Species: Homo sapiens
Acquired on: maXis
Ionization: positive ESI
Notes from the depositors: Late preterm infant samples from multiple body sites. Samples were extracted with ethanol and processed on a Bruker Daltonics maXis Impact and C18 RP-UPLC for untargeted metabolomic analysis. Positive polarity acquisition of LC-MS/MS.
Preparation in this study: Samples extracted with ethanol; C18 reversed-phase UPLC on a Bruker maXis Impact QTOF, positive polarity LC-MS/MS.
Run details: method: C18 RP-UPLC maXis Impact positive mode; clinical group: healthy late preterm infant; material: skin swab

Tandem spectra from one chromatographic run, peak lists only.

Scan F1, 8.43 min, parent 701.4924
mz,intensity
309.2842,1
365.1434,3
659.3025,2
698.4912,1
699.4811,1
699.8906,1
701.4911,100

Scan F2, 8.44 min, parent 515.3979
mz,intensity
371.2599,2
513.3654,14
515.3964,100

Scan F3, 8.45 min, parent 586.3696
mz,intensity
125.0016,5
323.0927,6
357.2656,4
367.1167,5
411.1481,5
445.3164,6
456.1752,4
489.3449,7
533.3718,5
534.3782,6
558.0206,7
583.4161,12
584.4371,5
586.3664,100

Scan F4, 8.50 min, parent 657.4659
mz,intensity
337.1037,3
338.1131,3
339.1137,3
655.4506,5
655.4954,4
657.4631,100

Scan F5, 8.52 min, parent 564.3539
mz,intensity
309.2792,18
323.0924,7
337.1082,6
427.3122,6
471.3361,6
489.3445,9
533.3506,7
533.3833,7
561.3897,21
561.8884,14
562.3860,7
564.3510,100

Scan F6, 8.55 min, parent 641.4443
mz,intensity
117.0936,1
175.1400,2
186.1214,1
313.2091,1
325.2009,6
337.1097,5
389.2590,1
621.4274,1
638.3926,1
638.4457,2
639.3742,1
639.4667,2
639.8872,1
641.4438,100

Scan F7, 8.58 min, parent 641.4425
mz,intensity
117.0929,1
313.2010,1
325.2021,3
326.2064,1
337.1086,3
637.9008,1
638.3265,1
638.3752,1
639.4142,3
641.4431,100

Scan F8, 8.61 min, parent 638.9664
mz,intensity
233.1808,22
325.1990,50
337.1111,52
581.2529,26
635.4404,47
637.3990,100

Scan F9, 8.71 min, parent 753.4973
mz,intensity
323.0910,5
337.1139,4
367.1147,4
401.2938,6
402.3038,3
411.1423,4
445.2376,2
445.3237,8
750.4690,2
751.4582,4
751.5172,8
753.4985,100

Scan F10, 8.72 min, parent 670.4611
mz,intensity
175.1359,2
337.1115,4
365.1402,4
667.4127,6
667.4529,9
667.5291,14
668.3854,3
668.5197,9
670.4619,100

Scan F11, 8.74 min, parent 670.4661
mz,intensity
117.0967,2
337.1084,2
365.1449,2
667.4172,6
667.4672,6
667.5180,9
668.4440,3
668.5176,4
670.4640,100

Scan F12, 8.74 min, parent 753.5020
mz,intensity
323.0913,7
337.1086,4
357.2635,3
367.1208,9
401.2939,8
445.3225,8
446.3203,3
463.2498,2
464.2542,2
489.3520,5
507.2701,2
751.5106,6
753.4991,100

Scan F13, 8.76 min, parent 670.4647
mz,intensity
175.1338,2
325.2051,2
337.1045,1
365.1420,2
447.2972,2
505.3422,2
621.4297,1
667.4179,4
667.5175,6
668.4122,2
668.4580,2
668.5368,3
670.4634,100

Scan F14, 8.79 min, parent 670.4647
mz,intensity
117.0939,2
337.1111,1
365.1375,1
371.2504,1
389.2495,1
407.2117,4
447.3020,2
667.4221,2
667.5190,3
668.4175,2
668.5194,2
670.4641,100

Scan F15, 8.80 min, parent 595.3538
mz,intensity
261.1344,4
539.2882,10
540.2661,4
592.4090,5
593.3601,20
595.3525,100

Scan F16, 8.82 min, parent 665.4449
mz,intensity
117.0925,3
175.1356,5
279.0626,7
313.2069,4
313.2397,5
323.0886,5
337.1077,4
357.2658,16
358.2695,10
365.1385,5
401.2921,9
402.2908,3
662.9183,3
663.3904,7
663.4698,17
663.8939,7
665.4459,100

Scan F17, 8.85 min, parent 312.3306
mz,intensity
88.0785,4
105.0342,22
149.0622,48
310.3149,4
312.3302,100

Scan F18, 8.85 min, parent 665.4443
mz,intensity
115.0773,3
279.0616,4
295.2296,3
313.2404,5
323.0888,5
357.2666,18
358.2757,3
365.1465,3
389.2542,3
401.2910,3
419.2221,3
437.2262,3
463.2514,3
481.2568,3
663.3991,3
663.4677,12
663.9081,3
665.4449,100

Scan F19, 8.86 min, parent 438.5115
mz,intensity
203.1888,5
287.2383,6
438.5101,100

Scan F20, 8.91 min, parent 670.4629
mz,intensity
197.0114,9
337.1135,4
365.1335,9
407.2072,7
447.3009,4
667.4274,17
668.4322,12
670.4617,100

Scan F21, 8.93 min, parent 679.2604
mz,intensity
175.1353,4
337.1091,56
338.1122,11
365.1409,100
366.1449,23
367.1498,4

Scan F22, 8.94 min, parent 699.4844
mz,intensity
337.1140,2
697.4576,2
699.4849,100

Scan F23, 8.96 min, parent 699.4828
mz,intensity
117.0925,2
175.1375,1
311.3032,1
331.2179,1
337.1128,2
401.2346,1
447.3010,1
506.3497,1
563.3818,1
621.4185,1
697.4583,1
699.4839,100

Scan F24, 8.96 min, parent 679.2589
mz,intensity
117.0937,9
175.1348,3
337.1085,51
338.1126,10
365.1402,100
366.1431,28
367.1448,4

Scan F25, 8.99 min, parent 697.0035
mz,intensity
117.0927,100
157.1025,41
175.1354,75
186.1239,38
313.1960,53
337.1019,74
447.2991,86
505.3388,64
563.3832,77
564.3846,41
621.4280,48
693.4601,52
694.4720,59
695.4713,53

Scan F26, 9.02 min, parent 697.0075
mz,intensity
117.0901,29
175.1342,26
233.1774,32
337.1079,51
384.3289,100
389.2512,33
401.3504,40
447.3011,27
505.3407,33
563.3831,29
621.4269,31
665.6094,29
679.4659,25
680.4688,26
693.4586,42
694.4556,35
695.4620,37

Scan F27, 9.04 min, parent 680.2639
mz,intensity
108.0878,4
117.0927,4
337.1097,47
338.1118,11
365.1400,100
366.1455,26
677.4486,4

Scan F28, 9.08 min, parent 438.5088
mz,intensity
149.0917,3
287.2469,3
438.5079,100

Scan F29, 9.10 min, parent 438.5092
mz,intensity
133.1006,5
438.5095,100

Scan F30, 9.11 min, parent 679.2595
mz,intensity
337.1089,57
338.1128,11
364.3598,4
365.1410,100
366.1443,23
381.3863,16
382.3934,4
645.6365,13
646.6434,3
677.4442,5

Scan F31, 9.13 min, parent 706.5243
mz,intensity
87.0456,6
108.0861,7
115.0786,5
117.0926,9
157.1275,6
166.1285,5
175.1359,14
233.1795,9
323.0922,4
337.1182,5
357.2679,6
365.1401,100
366.1448,15
385.3326,7
386.3378,5
401.2934,6
445.3282,5
667.6030,5
702.9685,7
703.4614,8
703.5379,13
703.6407,14
704.4863,4
704.5491,5
704.6465,6

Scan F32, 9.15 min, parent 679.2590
mz,intensity
337.1079,42
338.1107,10
365.1408,100
366.1439,23
367.1446,4
381.3881,10
645.6392,8
646.6405,3
677.4146,3

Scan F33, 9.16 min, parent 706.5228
mz,intensity
59.0557,6
87.0438,18
99.0814,7
108.0874,32
115.0769,10
117.0927,23
137.1073,15
157.1275,17
166.1297,10
175.1337,32
176.1409,11
233.1780,13
323.0943,10
337.1085,12
357.2668,7
365.1398,100
366.1441,29
367.1471,7
401.2838,11
483.3599,5
702.9592,23
703.4667,16
703.6415,10
703.9777,8
704.5404,13
704.6424,12

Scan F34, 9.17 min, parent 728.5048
mz,intensity
117.0926,2
175.1343,1
186.1240,2
331.2127,1
389.2595,1
447.2976,1
505.3382,2
563.3851,1
621.4265,1
679.4611,1
724.9714,2
725.4034,1
725.5033,6
725.8354,5
726.1681,3
726.5092,3
728.5049,100

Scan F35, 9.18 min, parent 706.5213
mz,intensity
87.0466,7
99.0826,5
101.0997,6
108.0881,24
115.0775,13
117.0921,25
137.1097,12
157.1229,14
158.1297,4
166.1279,5
175.1355,24
233.1773,13
251.1897,5
323.0890,7
337.1098,6
357.2614,4
365.1387,100
366.1484,21
367.1215,4
401.2983,9
445.3195,4
702.9690,5
703.4702,6
703.6330,4
703.9657,5
704.5461,6
704.6314,8

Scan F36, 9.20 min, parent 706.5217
mz,intensity
79.0667,6
87.0462,10
99.0812,13
108.0882,29
115.0766,15
117.0922,40
137.1086,14
157.1236,27
166.1252,8
175.1339,40
176.1380,5
195.1507,6
204.1544,5
233.1782,16
315.0278,5
323.0939,7
333.0446,13
337.1072,10
357.2580,5
365.1392,100
366.1430,23
367.2713,11
401.2940,6
445.3315,5
702.9587,8
703.4634,8
703.5364,8

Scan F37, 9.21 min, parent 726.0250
mz,intensity
117.0942,13
157.1022,18
175.1375,17
186.1243,20
233.1740,15
313.1972,17
337.1089,53
389.2537,10
445.2793,9
447.2933,23
503.3223,11
505.3380,17
563.3847,17
621.4352,11
679.4742,10
723.3987,42
723.4899,100
723.6036,10
724.4034,26
724.4841,39
726.0312,10

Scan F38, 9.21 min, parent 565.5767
mz,intensity
281.2971,20
282.2830,90
283.2861,24
299.3091,29
300.3109,8
309.3316,16
310.3145,100
311.3160,16
327.3373,32
328.3454,5
337.1083,5
563.3811,5
565.5768,9

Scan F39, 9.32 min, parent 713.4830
mz,intensity
87.0462,4
97.0678,3
108.0885,5
115.0763,11
117.0924,8
137.1065,5
157.1171,5
166.1278,3
175.1340,5
186.1259,6
215.1635,3
233.1802,4
331.2108,3
337.1078,7
387.2385,7
389.2540,6
409.2750,4
447.2926,5
503.3215,4
505.3335,4
561.3745,3
563.3851,5
621.4238,5
622.4258,4
690.9824,3
710.4244,7
710.4791,12
711.4358,14
713.4814,100

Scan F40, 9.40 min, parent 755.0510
mz,intensity
117.0932,22
157.1034,23
157.1238,29
175.1358,35
186.1235,16
215.1455,17
331.2143,20
389.2528,36
445.3138,38
447.3000,27
505.3363,60
506.3401,23
545.3830,23
563.3820,31
619.4182,18
621.4384,28
622.4419,23
679.4710,22
680.4813,18
737.5079,18
753.4923,100
